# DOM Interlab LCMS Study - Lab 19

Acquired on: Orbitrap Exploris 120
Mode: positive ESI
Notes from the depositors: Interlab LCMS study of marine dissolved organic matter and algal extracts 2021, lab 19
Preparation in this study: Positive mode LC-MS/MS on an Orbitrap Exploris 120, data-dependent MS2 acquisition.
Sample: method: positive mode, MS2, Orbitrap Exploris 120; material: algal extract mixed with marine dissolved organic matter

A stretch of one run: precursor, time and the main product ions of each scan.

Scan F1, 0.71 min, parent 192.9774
masses = np.array([192.977,189.968,175.112,175.075,171.904,169.960,165.091,164.997,157.100,151.112,147.117,147.080,135.080,133.101,107.085,95.085,95.049,84.960,62.982,60.044])
heights = np.array([100,8,19,10,9,8,15,9,8,24,16,12,22,15,15,14,10,14,13,14])

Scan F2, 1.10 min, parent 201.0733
masses = np.array([201.073,184.097,173.096,159.117,158.974,146.974,144.958,141.055,139.039,129.102,123.080,115.979,113.060,111.044,101.060,99.044,97.065,95.086,95.049,86.096,85.028,84.081,84.044,83.049,81.070,72.081,70.065,67.054])
heights = np.array([100,3,2,2,2,3,1,2,4,2,2,2,2,3,2,2,2,2,3,3,1,3,2,2,2,4,2,2])

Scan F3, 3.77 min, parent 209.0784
masses = np.array([209.080,202.078,191.107,191.081,191.070,181.101,181.086,167.107,163.112,163.075,153.091,151.075,149.096,149.060,145.101,135.080,133.101,123.080,121.101,121.065,111.080,109.101,109.065,107.085,99.044,95.049,93.070,81.070])
heights = np.array([100,55,60,27,44,27,34,35,65,76,42,59,80,55,36,80,34,46,52,52,28,47,38,58,60,51,58,30])

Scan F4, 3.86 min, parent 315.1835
masses = np.array([315.183,297.113,297.097,279.207,279.123,269.117,269.102,255.101,251.128,251.092,241.122,233.117,227.107,223.097,205.086,202.078,191.107,177.091,163.075,161.096,151.075,147.080,135.080,123.080,109.065,86.096,83.049,72.081])
heights = np.array([100,14,13,14,14,25,16,14,13,18,14,16,15,13,16,42,14,18,15,14,15,13,16,15,14,33,13,13])

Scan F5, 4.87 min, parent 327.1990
masses = np.array([327.199,309.134,291.123,281.138,267.123,263.128,249.112,245.117,235.096,231.102,221.117,217.122,207.101,203.107,202.078,189.091,175.112,165.091,161.096,147.080,145.101,133.101,123.080,109.101,109.065,107.085,98.984,95.086])
heights = np.array([100,99,65,64,60,97,71,55,46,63,55,55,51,73,94,56,44,48,45,44,45,43,69,49,54,49,85,49])

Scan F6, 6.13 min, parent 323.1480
masses = np.array([323.147,305.175,305.138,287.164,287.128,277.143,263.128,259.133,245.117,231.138,217.122,203.107,202.078,189.127,175.112,171.117,161.096,159.117,151.075,133.101,123.080,121.101,119.085,109.101,109.065,107.085,95.085,83.049])
heights = np.array([100,7,11,4,4,8,6,8,7,5,7,5,10,4,4,4,4,5,4,4,6,4,4,4,4,5,5,4])
